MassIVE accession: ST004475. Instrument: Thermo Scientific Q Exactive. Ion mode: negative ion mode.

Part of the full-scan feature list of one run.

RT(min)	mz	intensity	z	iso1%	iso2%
16.00	151.061	8.0e4	-	-	-
16.00	111.057	7.9e4	-	-	-
16.00	165.067	7.3e4	-	-	-
16.00	352.213	6.9e4	-	-	-
16.00	152.083	6.0e4	-	-	-
16.00	196.073	5.4e4	-	-	-
16.00	147.067	5.3e4	-	-	-
16.00	167.083	5.3e4	-	-	-
16.00	137.072	5.1e4	-	-	-
16.00	191.113	5.0e4	-	-	-
16.00	150.067	4.8e4	-	-	-
16.00	235.182	4.5e4	-	-	-
16.00	115.051	4.4e4	-	-	-
16.00	134.097	3.7e4	-	-	-
16.00	473.218	3.4e4	-	-	-
16.00	221.155	2.9e4	-	-	-
16.00	110.044	2.9e4	-	-	-
16.03	95.010	4.8e4	-	-	-
16.07	173.957	4.4e4	-	-	-
16.10	118.051	6.5e4	-	-	-
16.10	92.034	5.8e4	-	-	-
16.10	104.021	3.6e4	-	-	-
16.12	140.964	8.3e4	-	-	-
16.12	96.939	7.6e4	-	-	-
16.12	154.941	5.7e4	-	-	-
16.15	200.943	9.1e4	-	-	-
16.18	125.055	2.9e4	-	-	-
16.19	96.960	3.4e5	-	-	-
16.20	92.034	6.5e4	-	-	-
16.20	118.051	5.8e4	-	-	-
16.21	155.063	7.3e4	-	-	-
16.26	140.963	1.0e5	-	-	-
16.26	94.951	5.2e4	-	-	-
16.27	154.940	7.5e4	-	-	-
16.31	278.921	4.8e4	-	-	-
16.34	269.212	9.6e4	-	-	-
16.34	224.166	8.0e4	-	-	-
16.34	271.228	5.8e4	-	-	-
16.34	125.055	3.8e4	-	-	-
16.34	221.155	3.4e4	-	-	-
16.34	255.197	3.1e4	-	-	-
16.36	97.000	8.7e4	-	-	-
16.39	97.000	6.8e4	-	-	-
16.41	155.064	7.5e4	-	-	-
16.42	140.963	9.7e4	-	-	-
16.42	154.939	6.8e4	-	-	-
16.44	165.041	3.3e4	-	-	-
16.45	98.974	5.9e4	-	-	-
16.47	390.294	8.2e4	-	-	-
16.51	140.963	1.0e5	-	-	-
16.51	96.939	8.4e4	-	-	-
16.57	141.071	1.0e5	-	-	-
16.57	155.064	7.7e4	-	-	-
16.57	95.011	5.6e4	-	-	-
16.61	165.041	2.9e4	-	-	-
16.64	94.951	5.7e4	-	-	-
16.69	125.055	3.2e4	-	-	-
16.71	140.964	1.0e5	-	-	-
16.72	165.041	2.9e4	-	-	-
16.77	141.070	1.1e5	-	-	-
16.77	97.000	8.1e4	-	-	-
16.80	125.055	2.9e4	-	-	-
16.82	165.041	3.2e4	-	-	-
16.83	118.051	5.5e4	-	-	-
16.83	119.077	3.0e4	-	-	-
16.94	141.071	9.8e4	-	-	-
16.94	96.939	7.4e4	-	-	-
16.94	94.951	6.1e4	-	-	-
16.94	165.078	4.5e4	-	-	-
16.97	138.971	7.2e4	-	-	-
17.02	165.041	2.9e4	-	-	-
17.03	95.010	6.1e4	-	-	-
17.06	121.072	3.1e4	-	-	-
17.14	140.964	1.0e5	-	-	-
17.14	154.941	8.2e4	-	-	-
17.17	192.911	1.2e5	-	-	-
17.18	196.910	3.8e4	-	-	-
17.19	272.883	1.5e5	-	-	-
17.20	196.902	6.0e4	-	-	-
17.27	124.052	1.4e5	-	-	-
17.27	141.070	1.0e5	-	-	-
17.29	196.905	4.6e4	-	-	-
17.29	165.040	2.8e4	-	-	-
17.32	111.020	3.1e5	-	-	-
17.32	269.212	7.0e4	-	-	-
17.32	92.034	7.0e4	-	-	-
17.32	164.072	5.6e4	-	-	-
17.32	77.015	4.2e4	-	-	-
17.32	145.098	3.9e4	-	-	-
17.33	141.071	9.6e4	-	-	-
17.33	155.064	7.9e4	-	-	-
17.37	76.970	1.8e5	-	-	-
17.38	94.951	6.3e4	-	-	-
17.39	92.034	8.2e4	-	-	-
17.39	118.051	6.6e4	-	-	-
17.46	118.051	6.4e4	-	-	-
17.46	165.041	3.2e4	-	-	-
17.48	157.006	1.1e5	-	-	-
17.48	97.000	6.6e4	-	-	-
17.48	115.004	3.1e4	-	-	-
17.51	124.052	1.3e5	-	-	-
17.52	278.000	9.2e4	-	-	-
17.53	269.212	1.0e5	-	-	-
17.53	271.228	7.1e4	-	-	-
17.53	391.021	3.4e4	-	-	-
17.54	237.950	7.4e4	-	-	-
17.55	313.931	1.3e5	-	-	-
17.56	95.011	6.2e4	-	-	-
17.56	273.883	3.1e4	-	-	-
17.57	188.905	4.1e4	-	-	-
17.58	154.940	8.6e4	-	-	-
17.62	236.953	1.9e5	-	-	-
17.63	127.948	3.4e4	-	-	-
17.67	155.064	8.4e4	-	-	-
17.67	95.976	7.9e4	-	-	-
17.67	97.000	5.7e4	-	-	-
17.68	141.071	9.0e4	-	-	-
17.68	95.011	6.5e4	-	-	-
17.68	210.932	3.2e4	-	-	-
17.69	164.072	7.3e4	-	-	-
17.71	213.964	4.0e4	-	-	-
17.72	154.939	7.5e4	-	-	-
17.74	157.006	1.2e5	-	-	-
17.74	208.935	8.8e4	-	-	-
17.74	346.260	4.4e4	-	-	-
17.75	141.071	6.8e4	-	-	-
17.81	227.005	4.3e4	-	-	-
17.81	165.041	3.5e4	-	-	-
17.84	154.940	1.0e5	-	-	-
17.85	232.925	4.2e4	-	-	-
17.86	156.944	3.4e4	-	-	-
17.87	173.957	1.3e5	1	17	-
17.88	232.979	2.2e5	-	-	-
17.88	459.327	2.0e5	1	33	-
17.88	174.955	9.0e4	-	-	-
17.88	519.348	7.2e4	1	39	-
17.89	522.322	4.9e4	1	41	-
17.89	155.947	4.7e4	-	-	-
17.91	136.991	1.8e5	-	-	-
17.91	166.984	1.6e5	-	-	-
17.91	157.006	1.2e5	-	-	-
17.91	120.987	3.5e4	-	-	-
17.92	156.998	3.2e5	-	-	-
17.92	157.976	4.3e4	-	-	-
17.93	200.023	4.1e4	-	-	-
17.94	156.005	2.1e5	-	-	-
17.96	155.064	9.1e4	1	14	-
17.96	94.951	7.6e4	-	-	-
17.96	95.011	7.1e4	-	-	-
17.96	140.964	6.7e4	-	-	-
17.96	141.071	6.5e4	-	-	-
17.98	140.986	3.0e4	-	-	-
18.01	96.985	5.2e4	-	-	-
18.02	95.980	3.1e5	-	-	-
18.02	96.977	2.1e5	-	-	-
18.02	196.994	1.2e5	-	-	-
18.02	336.898	7.7e4	-	-	-
18.03	76.970	2.8e5	-	-	-
18.05	155.063	1.0e5	-	-	-
18.08	154.940	8.9e4	-	-	-
18.08	94.951	7.6e4	-	-	-
18.08	140.964	6.7e4	-	-	-
18.09	430.390	1.9e5	1	27	-
18.09	402.359	8.3e4	1	27	-
18.12	95.010	7.3e4	-	-	-
18.14	155.064	8.3e4	-	-	-
18.14	141.071	6.7e4	-	-	-
18.33	114.936	4.9e4	-	-	-
18.36	380.905	4.4e4	-	-	-
18.39	155.064	7.0e4	-	-	-
18.40	154.941	7.1e4	-	-	-
18.40	83.001	3.3e4	-	-	-
18.42	275.935	3.3e4	-	-	-
18.48	86.000	3.3e5	-	-	-
18.49	154.939	6.8e4	-	-	-
18.49	140.963	5.3e4	-	-	-
18.49	83.001	3.7e4	-	-	-
18.54	140.963	5.4e4	-	-	-
18.55	154.940	7.2e4	-	-	-
18.55	94.951	6.0e4	-	-	-
18.61	302.928	7.2e4	-	-	-
18.64	154.941	5.2e4	-	-	-
18.64	94.951	4.5e4	-	-	-
18.64	140.964	4.3e4	-	-	-
18.64	248.973	4.1e4	-	-	-
18.64	83.001	3.2e4	-	-	-
18.74	154.940	6.5e4	-	-	-
18.74	94.951	5.8e4	-	-	-
18.74	301.932	4.4e4	-	-	-
18.79	155.064	5.9e4	-	-	-
18.79	141.071	5.3e4	-	-	-
18.79	95.011	4.6e4	-	-	-
18.79	83.050	3.4e4	-	-	-
18.87	83.001	4.3e4	-	-	-
18.93	140.964	4.8e4	-	-	-
18.95	155.064	5.6e4	-	-	-
18.95	95.010	4.8e4	-	-	-
18.98	94.951	4.9e4	-	-	-
19.06	154.940	5.6e4	-	-	-
19.06	83.001	4.4e4	-	-	-
19.06	141.071	4.0e4	-	-	-
19.06	155.065	3.6e4	-	-	-
19.06	95.011	3.0e4	-	-	-
19.06	83.050	2.9e4	-	-	-
19.18	140.963	6.5e4	-	-	-
19.34	140.964	5.6e4	-	-	-
19.34	154.941	4.6e4	-	-	-
19.34	83.001	3.3e4	-	-	-
19.37	140.963	5.2e4	-	-	-
19.45	154.940	4.5e4	-	-	-
19.45	83.001	4.3e4	-	-	-
19.45	83.050	2.9e4	-	-	-
19.46	94.951	3.6e4	-	-	-
19.50	141.071	6.9e4	-	-	-
19.50	155.064	3.8e4	-	-	-
19.54	140.963	7.5e4	-	-	-
19.58	83.049	4.4e4	-	-	-
19.64	140.964	6.9e4	-	-	-
19.79	141.071	7.1e4	-	-	-
19.81	140.964	7.9e4	-	-	-
19.82	154.941	3.1e4	-	-	-
19.91	141.070	9.0e4	-	-	-
